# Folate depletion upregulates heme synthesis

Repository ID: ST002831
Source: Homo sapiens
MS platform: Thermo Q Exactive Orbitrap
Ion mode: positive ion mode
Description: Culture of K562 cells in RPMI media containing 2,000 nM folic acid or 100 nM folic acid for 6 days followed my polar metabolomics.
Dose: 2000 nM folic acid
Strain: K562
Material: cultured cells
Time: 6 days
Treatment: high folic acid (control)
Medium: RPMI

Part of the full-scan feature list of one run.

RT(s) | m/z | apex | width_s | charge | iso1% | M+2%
370 | 261.121 | 1.0e5 | 35 | - | - | -
373 | 207.077 | 8.7e5 | 17 | 1 | 14 | -
373 | 156.072 | 6.2e5 | 20 | - | - | -
373 | 339.264 | 4.7e5 | 41 | - | - | -
373 | 358.114 | 4.2e5 | 41 | - | - | -
373 | 243.053 | 4.1e5 | 17 | - | - | -
373 | 129.139 | 1.7e5 | 74 | - | - | -
373 | 87.026 | 1.5e5 | 13 | - | - | -
373 | 315.130 | 1.1e5 | 20 | - | - | -
373 | 297.070 | 9.9e4 | 22 | - | - | -
375 | 151.062 | 1.1e6 | 20 | 1 | 10 | -
375 | 134.035 | 2.4e5 | 20 | - | - | -
375 | 204.100 | 1.9e5 | 13 | - | - | -
375 | 229.099 | 1.9e5 | 15 | - | - | -
375 | 167.045 | 1.8e5 | 39 | - | - | -
375 | 276.127 | 1.6e5 | 26 | - | - | -
375 | 150.065 | 1.5e5 | 15 | - | - | -
375 | 307.077 | 1.4e5 | 15 | - | - | -
375 | 186.096 | 1.4e5 | 28 | - | - | -
375 | 283.140 | 1.3e5 | 17 | - | - | -
375 | 137.035 | 1.2e5 | 22 | - | - | -
375 | 221.113 | 1.1e5 | 37 | - | - | -
375 | 252.997 | 1.0e5 | 37 | - | - | -
377 | 234.077 | 4.8e5 | 37 | - | - | -
377 | 274.090 | 3.2e5 | 17 | - | - | -
377 | 172.072 | 2.7e5 | 15 | - | - | -
377 | 250.051 | 2.3e5 | 37 | - | - | -
377 | 138.049 | 2.3e5 | 20 | - | - | -
377 | 158.093 | 2.2e5 | 22 | - | - | -
377 | 194.054 | 1.7e5 | 15 | - | - | -
377 | 167.082 | 1.4e5 | 41 | - | - | -
377 | 194.023 | 1.3e5 | 17 | - | - | -
379 | 125.071 | 1.2e6 | 22 | 1 | 8 | -
379 | 201.051 | 9.9e5 | 46 | 1 | 8 | -
379 | 158.082 | 8.0e5 | 37 | 1 | 9 | -
379 | 142.098 | 7.1e5 | 22 | - | - | -
379 | 244.080 | 4.6e5 | 52 | - | - | -
379 | 239.067 | 4.1e5 | 74 | - | - | -
379 | 199.181 | 2.9e5 | 301 | - | - | -
379 | 103.059 | 1.8e5 | 22 | - | - | -
379 | 369.080 | 1.6e5 | 17 | - | - | -
379 | 270.218 | 1.4e5 | 41 | - | - | -
379 | 249.061 | 1.4e5 | 22 | - | - | -
379 | 340.268 | 1.3e5 | 35 | - | - | -
379 | 708.512 | 1.2e5 | 35 | - | - | -
379 | 124.040 | 1.1e5 | 22 | - | - | -
379 | 390.151 | 1.0e5 | 13 | - | - | -
381 | 168.077 | 1.1e6 | 24 | 1 | 9 | -
381 | 222.098 | 5.1e5 | 37 | - | - | -
381 | 182.191 | 2.8e5 | 24 | - | - | -
381 | 185.165 | 1.3e5 | 24 | - | - | -
381 | 107.061 | 1.2e5 | 17 | - | - | -
384 | 336.110 | 1.4e5 | 20 | - | - | -
384 | 229.130 | 1.0e5 | 13 | - | - | -
386 | 146.165 | 7.0e5 | 48 | - | - | -
386 | 112.051 | 6.3e5 | 17 | - | - | -
386 | 138.055 | 3.0e5 | 22 | - | - | -
386 | 266.075 | 2.6e5 | 13 | - | - | -
386 | 128.954 | 1.6e5 | 22 | - | - | -
386 | 203.184 | 9.9e4 | 11 | - | - | -
388 | 601.336 | 3.4e5 | 17 | 1 | 34 | -
388 | 181.029 | 2.5e5 | 26 | - | - | -
388 | 301.171 | 1.7e5 | 13 | - | - | -
388 | 130.061 | 1.6e5 | 11 | - | - | -
388 | 299.124 | 1.3e5 | 41 | - | - | -
388 | 155.057 | 1.3e5 | 11 | - | - | -
388 | 165.051 | 1.1e5 | 20 | - | - | -
390 | 282.120 | 5.0e5 | 17 | - | - | -
390 | 198.088 | 3.5e5 | 20 | - | - | -
390 | 214.119 | 2.4e5 | 35 | - | - | -
390 | 331.150 | 2.2e5 | 13 | - | - | -
390 | 98.976 | 1.9e5 | 22 | - | - | -
390 | 294.070 | 1.3e5 | 9 | - | - | -
392 | 219.098 | 9.7e5 | 13 | - | - | -
392 | 202.071 | 7.3e5 | 61 | - | - | -
392 | 255.109 | 4.8e5 | 11 | - | - | -
392 | 140.002 | 4.5e5 | 28 | - | - | -
392 | 253.140 | 2.4e5 | 9 | - | - | -
392 | 99.044 | 1.2e5 | 9 | - | - | -
392 | 354.140 | 1.1e5 | 20 | - | - | -
394 | 123.056 | 1.0e6 | 15 | - | - | -
394 | 370.077 | 8.9e5 | 11 | - | - | -
394 | 215.067 | 7.4e5 | 11 | - | - | -
394 | 233.077 | 6.4e5 | 11 | - | - | -
394 | 84.045 | 5.6e5 | 11 | - | - | -
394 | 310.113 | 5.5e5 | 15 | - | - | -
394 | 431.130 | 5.3e5 | 11 | - | - | -
394 | 329.098 | 4.2e5 | 15 | - | - | -
394 | 233.059 | 4.0e5 | 9 | - | - | -
394 | 256.082 | 3.4e5 | 11 | - | - | -
394 | 253.130 | 3.4e5 | 9 | - | - | -
394 | 415.135 | 2.9e5 | 9 | - | - | -
394 | 270.109 | 2.4e5 | 26 | - | - | -
394 | 213.051 | 2.3e5 | 11 | - | - | -
394 | 284.088 | 2.3e5 | 9 | - | - | -
394 | 236.077 | 2.0e5 | 17 | - | - | -
394 | 273.108 | 1.9e5 | 26 | - | - | -
394 | 238.083 | 1.8e5 | 20 | - | - | -
394 | 178.123 | 1.4e5 | 46 | - | - | -
397 | 402.140 | 1.5e6 | 11 | - | - | -
397 | 214.083 | 1.4e6 | 9 | - | - | -
397 | 153.030 | 1.4e6 | 9 | - | - | -
397 | 172.024 | 1.3e6 | 9 | - | - | -
397 | 293.075 | 1.2e6 | 11 | - | - | -
397 | 188.056 | 1.0e6 | 13 | - | - | -
397 | 403.098 | 9.4e5 | 9 | - | - | -
397 | 113.035 | 8.7e5 | 9 | - | - | -
397 | 257.077 | 7.4e5 | 11 | - | - | -
397 | 200.056 | 7.2e5 | 13 | - | - | -
397 | 170.093 | 7.2e5 | 9 | - | - | -
397 | 243.098 | 6.4e5 | 15 | - | - | -
397 | 268.103 | 6.3e5 | 11 | - | - | -
397 | 460.145 | 6.3e5 | 9 | - | - | -
397 | 404.119 | 6.0e5 | 11 | - | - | -
397 | 172.061 | 5.9e5 | 15 | - | - | -
397 | 234.061 | 5.8e5 | 11 | - | - | -
397 | 154.050 | 5.7e5 | 13 | - | - | -
397 | 259.093 | 5.4e5 | 39 | - | - | -
397 | 386.072 | 5.1e5 | 11 | - | - | -
397 | 286.104 | 5.0e5 | 13 | - | - | -
397 | 297.024 | 5.0e5 | 6 | - | - | -
397 | 301.103 | 4.9e5 | 13 | - | - | -
397 | 182.045 | 4.9e5 | 11 | - | - | -
397 | 199.072 | 4.8e5 | 11 | - | - | -
397 | 273.072 | 4.7e5 | 30 | - | - | -
397 | 303.082 | 4.7e5 | 11 | - | - | -
397 | 305.098 | 4.6e5 | 11 | - | - | -
397 | 212.056 | 4.5e5 | 17 | - | - | -
397 | 269.077 | 4.1e5 | 11 | - | - | -
397 | 252.072 | 4.1e5 | 9 | - | - | -
397 | 371.193 | 4.0e5 | 9 | - | - | -
397 | 373.014 | 3.9e5 | 11 | - | - | -
397 | 394.135 | 3.9e5 | 9 | - | - | -
397 | 191.067 | 3.9e5 | 9 | - | - | -
397 | 197.056 | 3.9e5 | 9 | - | - | -
397 | 408.054 | 3.6e5 | 9 | - | - | -
397 | 354.103 | 3.3e5 | 11 | - | - | -
397 | 154.014 | 3.2e5 | 15 | - | - | -
397 | 315.119 | 3.1e5 | 9 | - | - | -
397 | 246.109 | 3.0e5 | 13 | - | - | -
397 | 128.034 | 2.9e5 | 41 | - | - | -
397 | 245.077 | 2.8e5 | 28 | - | - | -
397 | 262.092 | 2.8e5 | 50 | - | - | -
397 | 272.089 | 2.8e5 | 11 | - | - | -
397 | 411.125 | 2.7e5 | 9 | - | - | -
397 | 178.071 | 2.6e5 | 11 | - | - | -
397 | 342.082 | 2.6e5 | 19 | - | - | -
397 | 318.082 | 2.5e5 | 11 | - | - | -
397 | 303.119 | 2.5e5 | 13 | - | - | -
397 | 266.114 | 2.4e5 | 9 | - | - | -
397 | 309.109 | 2.4e5 | 9 | - | - | -
397 | 285.072 | 2.4e5 | 28 | - | - | -
397 | 266.087 | 2.4e5 | 11 | - | - | -
397 | 235.093 | 2.3e5 | 9 | - | - | -
397 | 327.082 | 2.2e5 | 15 | - | - | -
397 | 355.076 | 2.2e5 | 15 | - | - | -
397 | 343.114 | 2.1e5 | 13 | - | - | -
397 | 356.109 | 1.9e5 | 9 | - | - | -
397 | 248.077 | 1.9e5 | 26 | - | - | -
397 | 212.103 | 1.9e5 | 11 | - | - | -
397 | 292.103 | 1.9e5 | 19 | - | - | -
397 | 384.140 | 1.9e5 | 9 | - | - | -
397 | 132.066 | 1.9e5 | 19 | - | - | -
397 | 337.077 | 1.8e5 | 11 | - | - | -
397 | 319.114 | 1.8e5 | 32 | - | - | -
397 | 347.108 | 1.8e5 | 24 | - | - | -
397 | 223.072 | 1.7e5 | 11 | - | - | -
397 | 141.030 | 1.7e5 | 11 | - | - | -
397 | 287.124 | 1.6e5 | 13 | - | - | -
397 | 72.045 | 1.3e5 | 35 | - | - | -
399 | 190.108 | 1.4e6 | 41 | - | - | -
399 | 148.061 | 1.3e6 | 9 | - | - | -
399 | 220.082 | 9.5e5 | 28 | - | - | -
399 | 418.098 | 9.3e5 | 9 | - | - | -
399 | 258.061 | 9.2e5 | 15 | - | - | -
399 | 376.088 | 8.5e5 | 11 | - | - | -
399 | 229.082 | 8.2e5 | 13 | - | - | -
399 | 184.108 | 8.0e5 | 24 | - | - | -
399 | 176.038 | 7.3e5 | 9 | - | - | -
399 | 228.051 | 7.3e5 | 19 | - | - | -
399 | 253.082 | 7.3e5 | 11 | - | - | -
399 | 394.098 | 7.1e5 | 11 | - | - | -
399 | 272.077 | 6.5e5 | 13 | - | - | -
399 | 226.071 | 6.2e5 | 24 | - | - | -
399 | 106.050 | 6.1e5 | 9 | - | - | -
399 | 290.087 | 5.9e5 | 15 | - | - | -
399 | 244.093 | 5.5e5 | 26 | - | - | -
399 | 287.088 | 5.3e5 | 32 | - | - | -
399 | 339.059 | 4.9e5 | 11 | - | - | -
399 | 216.051 | 4.7e5 | 17 | - | - | -
399 | 387.104 | 4.5e5 | 11 | - | - | -
399 | 339.103 | 4.4e5 | 13 | - | - | -
399 | 315.082 | 4.3e5 | 11 | - | - | -
399 | 276.072 | 4.2e5 | 15 | - | - | -
399 | 367.198 | 4.0e5 | 11 | - | - | -
399 | 358.077 | 4.0e5 | 26 | - | - | -
399 | 359.060 | 3.9e5 | 9 | - | - | -
399 | 260.075 | 3.7e5 | 24 | - | - | -
399 | 317.050 | 3.6e5 | 9 | - | - | -
399 | 90.055 | 3.5e5 | 37 | - | - | -
